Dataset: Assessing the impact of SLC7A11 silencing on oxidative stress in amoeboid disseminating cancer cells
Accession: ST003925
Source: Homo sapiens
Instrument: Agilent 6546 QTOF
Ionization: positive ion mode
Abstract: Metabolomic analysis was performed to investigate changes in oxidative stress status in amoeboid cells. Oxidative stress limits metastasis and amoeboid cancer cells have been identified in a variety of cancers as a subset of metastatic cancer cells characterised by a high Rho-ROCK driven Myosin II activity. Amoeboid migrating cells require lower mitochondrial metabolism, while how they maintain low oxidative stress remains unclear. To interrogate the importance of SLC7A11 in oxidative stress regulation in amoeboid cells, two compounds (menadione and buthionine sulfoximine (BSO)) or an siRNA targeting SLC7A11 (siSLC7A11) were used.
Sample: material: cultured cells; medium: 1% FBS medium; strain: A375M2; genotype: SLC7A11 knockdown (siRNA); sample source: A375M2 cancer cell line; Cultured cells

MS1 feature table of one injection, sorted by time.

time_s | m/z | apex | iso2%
625 | 854.007 | 8.3e3 | -
625 | 870.669 | 8.2e3 | -
625 | 919.934 | 7.7e3 | -
625 | 943.143 | 7.7e3 | -
625 | 996.434 | 7.5e3 | -
625 | 854.366 | 7.1e3 | -
625 | 919.706 | 7.0e3 | -
625 | 854.021 | 6.4e3 | -
625 | 1028.867 | 6.1e3 | -
625 | 1028.695 | 6.0e3 | -
625 | 797.146 | 5.5e3 | -
625 | 1141.496 | 5.1e3 | -
625 | 808.743 | 5.1e3 | -
625 | 845.293 | 5.0e3 | -
625 | 919.550 | 4.8e3 | -
625 | 1028.512 | 4.7e3 | -
625 | 797.413 | 4.6e3 | -
626 | 919.629 | 8.1e3 | -
626 | 919.781 | 7.5e3 | -
626 | 1065.730 | 7.3e3 | -
626 | 853.940 | 6.7e3 | -
626 | 1141.922 | 6.2e3 | -
626 | 999.244 | 6.2e3 | -
626 | 1141.562 | 5.8e3 | -
626 | 943.309 | 5.5e3 | -
626 | 998.931 | 4.9e3 | -
626 | 920.091 | 4.6e3 | -
627 | 1065.800 | 9.2e3 | -
627 | 999.185 | 8.3e3 | -
627 | 854.220 | 8.0e3 | -
627 | 1065.655 | 7.8e3 | -
627 | 1006.696 | 6.8e3 | -
627 | 1065.866 | 6.6e3 | -
627 | 1077.324 | 6.2e3 | -
627 | 1257.183 | 6.1e3 | -
627 | 414.127 | 6.1e3 | -
627 | 1073.721 | 6.1e3 | -
627 | 854.376 | 5.5e3 | -
627 | 1065.338 | 5.4e3 | -
627 | 1066.990 | 5.3e3 | -
628 | 1073.865 | 8.7e3 | -
628 | 1150.644 | 7.4e3 | -
628 | 1006.998 | 7.1e3 | -
628 | 1150.428 | 7.0e3 | -
628 | 1150.503 | 6.6e3 | -
628 | 1074.335 | 6.4e3 | -
628 | 1067.525 | 6.2e3 | -
628 | 1074.149 | 6.1e3 | -
628 | 854.304 | 5.8e3 | -
628 | 295.113 | 5.3e3 | -
628 | 999.132 | 5.3e3 | -
628 | 947.709 | 5.3e3 | -
629 | 1073.933 | 1.1e4 | -
629 | 1073.878 | 1.0e4 | -
629 | 1150.489 | 7.0e3 | -
629 | 1006.755 | 6.7e3 | -
629 | 696.432 | 6.5e3 | -
629 | 1007.124 | 6.0e3 | -
629 | 1007.061 | 5.7e3 | -
629 | 824.715 | 4.8e3 | -
629 | 1154.284 | 4.7e3 | -
629 | 1085.662 | 4.6e3 | -
630 | 1150.785 | 9.3e3 | -
630 | 166.046 | 8.7e3 | -
630 | 1065.522 | 8.6e3 | -
630 | 1150.711 | 7.7e3 | -
630 | 1065.611 | 7.4e3 | -
630 | 1074.263 | 7.1e3 | -
630 | 1006.937 | 7.1e3 | -
630 | 1067.067 | 6.9e3 | -
630 | 296.158 | 6.9e3 | -
630 | 1006.743 | 6.8e3 | -
630 | 1006.808 | 6.6e3 | -
630 | 671.341 | 6.2e3 | -
630 | 1006.823 | 6.2e3 | -
630 | 1073.677 | 6.1e3 | -
630 | 1006.867 | 5.5e3 | -
630 | 171.112 | 5.3e3 | -
630 | 1006.767 | 4.8e3 | -
630 | 230.889 | 4.7e3 | -
630 | 857.062 | 4.6e3 | -
630 | 863.160 | 4.6e3 | -
630 | 1067.415 | 4.6e3 | -
631 | 1073.800 | 9.5e3 | -
631 | 1074.134 | 8.9e3 | -
631 | 1006.683 | 7.5e3 | -
631 | 1074.200 | 7.1e3 | -
631 | 978.475 | 6.7e3 | -
631 | 1150.571 | 6.6e3 | -
631 | 978.560 | 6.3e3 | -
631 | 1239.228 | 5.0e3 | -
631 | 1163.137 | 4.8e3 | -
631 | 1085.791 | 4.8e3 | -
631 | 1085.514 | 4.7e3 | -
631 | 962.726 | 4.6e3 | -
632 | 1065.596 | 9.4e3 | -
632 | 978.644 | 7.2e3 | -
632 | 999.121 | 6.2e3 | -
632 | 1085.595 | 5.3e3 | -
632 | 1065.469 | 5.2e3 | -
632 | 1150.354 | 5.1e3 | -
632 | 1073.843 | 4.9e3 | -
632 | 976.716 | 4.8e3 | -
632 | 857.574 | 4.8e3 | -
632 | 1085.532 | 4.6e3 | -
633 | 196.916 | 1.1e4 | -
633 | 1075.597 | 6.7e3 | -
633 | 1163.283 | 5.3e3 | -
633 | 1073.665 | 5.2e3 | -
633 | 1017.812 | 5.1e3 | -
633 | 1006.950 | 4.6e3 | -
634 | 610.811 | 5.6e3 | -
634 | 999.189 | 5.3e3 | -
634 | 1006.628 | 5.2e3 | -
634 | 282.902 | 5.1e3 | -
635 | 1006.878 | 5.4e3 | -
635 | 856.968 | 5.0e3 | -
635 | 990.545 | 4.9e3 | -
635 | 121.050 | 4.7e3 | -
636 | 158.968 | 6.1e3 | -
637 | 103.955 | 5.9e3 | -
638 | 1074.273 | 6.8e3 | -
638 | 846.694 | 4.5e3 | -
639 | 269.112 | 9.3e3 | -
640 | 337.140 | 1.0e4 | -
641 | 406.215 | 2.1e4 | -
641 | 789.440 | 1.3e4 | -
641 | 701.488 | 5.7e3 | -
642 | 416.083 | 7.6e3 | -
642 | 201.068 | 4.5e3 | -
643 | 158.026 | 5.9e3 | -
645 | 291.093 | 1.6e4 | -
645 | 374.118 | 1.3e4 | -
645 | 127.085 | 8.5e3 | -
645 | 586.029 | 8.1e3 | -
645 | 113.070 | 7.7e3 | -
645 | 854.155 | 5.1e3 | -
645 | 352.934 | 4.7e3 | -
646 | 382.102 | 1.5e4 | -
646 | 301.111 | 1.2e4 | -
646 | 251.100 | 9.5e3 | -
646 | 471.057 | 7.6e3 | -
646 | 613.291 | 7.0e3 | -
646 | 204.038 | 5.1e3 | -
646 | 896.961 | 4.9e3 | -
646 | 197.007 | 4.6e3 | -
647 | 428.227 | 1.2e4 | -
647 | 265.102 | 9.7e3 | -
647 | 410.068 | 6.1e3 | -
647 | 833.466 | 5.6e3 | -
647 | 873.770 | 5.5e3 | -
648 | 588.826 | 8.5e3 | -
649 | 196.915 | 1.1e4 | -
649 | 201.101 | 4.7e3 | -
649 | 931.884 | 4.5e3 | -
650 | 896.858 | 5.6e3 | -
651 | 260.183 | 9.5e3 | -
651 | 396.884 | 5.6e3 | -
652 | 655.346 | 5.1e3 | -
653 | 396.894 | 7.4e3 | -
654 | 315.092 | 7.6e3 | -
655 | 176.979 | 5.0e3 | -
656 | 101.070 | 1.1e4 | -
656 | 471.057 | 6.8e3 | -
657 | 1022.229 | 1.5e4 | -
657 | 301.112 | 1.2e4 | -
657 | 876.483 | 1.1e4 | -
657 | 115.085 | 9.7e3 | -
657 | 836.550 | 7.5e3 | -
657 | 921.004 | 7.2e3 | -
657 | 977.891 | 7.0e3 | -
658 | 968.383 | 1.4e4 | -
658 | 968.531 | 1.3e4 | -
658 | 920.159 | 1.3e4 | -
658 | 968.321 | 1.2e4 | -
658 | 920.256 | 1.2e4 | -
658 | 1023.507 | 1.1e4 | -
658 | 1022.393 | 1.1e4 | -
658 | 1082.181 | 1.0e4 | -
658 | 1021.999 | 1.0e4 | -
658 | 876.389 | 9.9e3 | -
658 | 876.436 | 9.7e3 | -
658 | 836.598 | 8.6e3 | -
658 | 1082.299 | 8.5e3 | -
658 | 920.307 | 8.1e3 | -
658 | 877.338 | 8.0e3 | -
658 | 970.735 | 6.9e3 | -
658 | 1149.944 | 6.0e3 | -
659 | 230.046 | 1.6e4 | -
659 | 1022.172 | 1.4e4 | -
659 | 920.105 | 1.4e4 | -
659 | 968.372 | 1.3e4 | -
659 | 968.586 | 1.2e4 | -
659 | 968.428 | 1.2e4 | -
659 | 1022.116 | 1.1e4 | -
659 | 1023.446 | 1.1e4 | -
659 | 968.684 | 1.1e4 | -
659 | 968.271 | 1.0e4 | -
659 | 920.208 | 9.0e3 | -
659 | 876.290 | 8.9e3 | -
659 | 1021.940 | 8.4e3 | -
659 | 969.476 | 8.2e3 | -
659 | 1082.411 | 8.1e3 | -
659 | 836.510 | 7.9e3 | -
659 | 992.676 | 7.8e3 | -
659 | 1024.551 | 7.5e3 | -
659 | 921.697 | 7.3e3 | -
659 | 1149.690 | 7.2e3 | -
659 | 1022.248 | 7.0e3 | -
659 | 876.198 | 6.5e3 | -
659 | 836.642 | 6.0e3 | -
659 | 837.638 | 5.7e3 | -
660 | 920.053 | 1.2e4 | -
660 | 968.632 | 1.1e4 | -
660 | 920.006 | 1.1e4 | -
660 | 876.248 | 1.0e4 | -
660 | 1022.509 | 1.0e4 | -
660 | 876.339 | 8.7e3 | -
660 | 1033.053 | 8.3e3 | -
660 | 926.407 | 7.8e3 | -
660 | 800.267 | 7.8e3 | -
660 | 1022.313 | 7.8e3 | -
660 | 1083.588 | 7.7e3 | -
660 | 1082.258 | 7.4e3 | -
660 | 968.155 | 7.3e3 | -
660 | 836.420 | 7.2e3 | -
660 | 1023.558 | 7.0e3 | -
660 | 1149.743 | 6.8e3 | -
660 | 975.054 | 6.8e3 | -
660 | 1023.671 | 6.7e3 | -
660 | 920.221 | 6.5e3 | -
661 | 195.111 | 1.1e4 | -
661 | 277.114 | 1.1e4 | -
661 | 1082.238 | 1.1e4 | -
661 | 921.153 | 7.2e3 | -
661 | 968.647 | 7.0e3 | -
661 | 1024.886 | 6.8e3 | -
661 | 926.460 | 6.6e3 | -
661 | 1022.191 | 6.6e3 | -
661 | 1092.472 | 6.2e3 | -
662 | 919.919 | 9.6e3 | -
662 | 968.743 | 8.6e3 | -
662 | 975.168 | 8.2e3 | -
662 | 978.688 | 8.1e3 | -
662 | 920.317 | 7.1e3 | -
662 | 1149.876 | 6.8e3 | -
662 | 1023.279 | 6.6e3 | -
662 | 877.431 | 6.1e3 | -
662 | 1082.601 | 5.8e3 | -
662 | 1030.503 | 5.5e3 | -
663 | 430.240 | 2.0e4 | -
663 | 1029.116 | 1.2e4 | -
663 | 214.926 | 1.2e4 | -
663 | 974.958 | 7.8e3 | -
663 | 836.732 | 7.1e3 | -
663 | 1024.950 | 6.1e3 | -
664 | 1022.056 | 1.2e4 | -
664 | 919.954 | 9.5e3 | -
664 | 1082.420 | 8.5e3 | -
664 | 920.014 | 8.5e3 | -
664 | 1029.061 | 7.6e3 | -
664 | 969.850 | 7.6e3 | -
664 | 877.385 | 7.1e3 | -
664 | 1030.399 | 6.9e3 | -
664 | 974.794 | 6.4e3 | -
664 | 1029.322 | 6.2e3 | -
665 | 921.998 | 1.1e4 | -
665 | 1029.176 | 8.2e3 | -
665 | 974.900 | 8.0e3 | -
665 | 1084.993 | 6.7e3 | -
665 | 920.434 | 6.2e3 | -
665 | 1028.891 | 6.1e3 | -
665 | 1035.560 | 6.0e3 | -
665 | 972.632 | 5.7e3 | -
666 | 1029.340 | 1.2e4 | -
666 | 968.696 | 9.2e3 | -
666 | 970.586 | 9.0e3 | -
666 | 970.631 | 7.4e3 | -
666 | 1084.529 | 7.3e3 | -
666 | 1022.012 | 6.8e3 | -
666 | 878.531 | 6.8e3 | -
666 | 922.266 | 6.4e3 | -
666 | 882.195 | 6.3e3 | -
667 | 970.744 | 9.6e3 | -
667 | 1029.240 | 8.9e3 | -
667 | 970.532 | 8.6e3 | -
667 | 975.114 | 8.0e3 | -
667 | 975.005 | 7.9e3 | -
667 | 922.055 | 7.2e3 | -
668 | 970.686 | 1.0e4 | -
668 | 1024.731 | 8.6e3 | -
668 | 970.483 | 8.1e3 | -
668 | 922.159 | 8.1e3 | -
668 | 1016.672 | 8.0e3 | -
668 | 1031.503 | 7.5e3 | -
668 | 926.352 | 7.2e3 | -
668 | 878.296 | 6.9e3 | -
668 | 1084.898 | 6.6e3 | -
668 | 973.055 | 6.2e3 | -
668 | 1016.513 | 5.8e3 | -
669 | 970.795 | 1.0e4 | -
669 | 1024.614 | 8.7e3 | -
669 | 1024.451 | 8.5e3 | -
669 | 1084.591 | 8.2e3 | -
669 | 942.341 | 7.8e3 | -
669 | 1014.887 | 7.5e3 | -
669 | 972.101 | 7.2e3 | -
669 | 879.713 | 7.2e3 | -
669 | 1084.652 | 6.6e3 | -
669 | 1014.968 | 6.5e3 | -
669 | 942.406 | 6.3e3 | -
669 | 942.697 | 6.2e3 | -
669 | 1031.552 | 6.1e3 | -
669 | 1014.982 | 6.0e3 | -
669 | 1014.754 | 6.0e3 | -
670 | 1024.513 | 1.1e4 | -
670 | 1024.670 | 1.0e4 | -
670 | 971.990 | 9.8e3 | -
670 | 1084.883 | 8.9e3 | -
670 | 1024.721 | 8.9e3 | -
670 | 879.581 | 8.0e3 | -
670 | 970.641 | 7.8e3 | -
670 | 1034.110 | 7.5e3 | -
670 | 1084.660 | 6.9e3 | -
670 | 1038.276 | 6.4e3 | -
670 | 1024.283 | 6.3e3 | -
670 | 1024.364 | 6.0e3 | -
670 | 1099.227 | 5.9e3 | -
671 | 1042.499 | 7.7e3 | -
671 | 942.615 | 7.7e3 | -
671 | 1031.443 | 7.6e3 | -
671 | 878.334 | 7.0e3 | -
671 | 1084.713 | 6.6e3 | -
671 | 971.899 | 6.5e3 | -
672 | 1031.333 | 6.8e3 | -
672 | 928.459 | 5.9e3 | -
672 | 977.688 | 5.9e3 | -
672 | 1031.566 | 5.4e3 | -
672 | 1035.671 | 5.3e3 | -
673 | 1092.535 | 9.0e3 | -
673 | 1084.828 | 7.5e3 | -
673 | 1031.731 | 7.3e3 | -
673 | 977.525 | 6.7e3 | -
673 | 970.697 | 6.0e3 | -
673 | 977.267 | 5.6e3 | -
673 | 1022.663 | 5.3e3 | -
674 | 288.178 | 1.0e4 | -
674 | 1034.047 | 6.1e3 | -
675 | 304.209 | 2.3e4 | -
675 | 297.085 | 1.2e4 | -
675 | 1035.940 | 4.5e3 | -
676 | 1031.780 | 6.3e3 | -
676 | 120.080 | 5.7e3 | -
676 | 1034.171 | 4.8e3 | -
677 | 1031.517 | 5.6e3 | -
678 | 1044.634 | 5.2e3 | -
679 | 979.631 | 5.1e3 | -
680 | 353.114 | 1.2e4 | -
680 | 386.129 | 9.3e3 | -
680 | 1099.536 | 6.1e3 | -
680 | 1024.503 | 5.5e3 | -
680 | 1026.228 | 5.0e3 | -
681 | 970.528 | 6.1e3 | -
681 | 1099.595 | 5.5e3 | -
681 | 1029.126 | 5.4e3 | -
681 | 1099.394 | 5.0e3 | -
681 | 1099.323 | 4.5e3 | -
682 | 360.198 | 1.1e4 | -
683 | 132.080 | 1.0e4 | -
683 | 352.124 | 1.0e4 | -
683 | 146.059 | 9.4e3 | -
683 | 158.082 | 8.7e3 | -
683 | 130.064 | 7.1e3 | -
683 | 676.747 | 4.8e3 | -
684 | 298.868 | 1.8e4 | -
684 | 626.766 | 8.6e3 | -
684 | 200.936 | 4.5e3 | -
685 | 434.841 | 1.9e4 | -
685 | 242.915 | 1.3e4 | -
685 | 218.888 | 1.0e4 | -
685 | 588.821 | 9.1e3 | -
685 | 304.885 | 7.8e3 | -
685 | 648.750 | 7.7e3 | -
685 | 632.783 | 7.7e3 | -
685 | 418.875 | 6.9e3 | -
685 | 102.942 | 6.8e3 | -
685 | 394.849 | 6.5e3 | -
685 | 440.857 | 6.1e3 | -
685 | 410.815 | 6.0e3 | -
685 | 352.932 | 5.6e3 | -
685 | 846.691 | 4.9e3 | -
685 | 670.728 | 4.8e3 | -
685 | 780.748 | 4.6e3 | -
686 | 374.902 | 1.3e4 | -
686 | 140.949 | 1.2e4 | -
686 | 450.808 | 1.1e4 | -
686 | 372.868 | 1.1e4 | -
686 | 604.787 | 9.8e3 | -
686 | 258.880 | 9.5e3 | -
686 | 376.890 | 9.2e3 | -
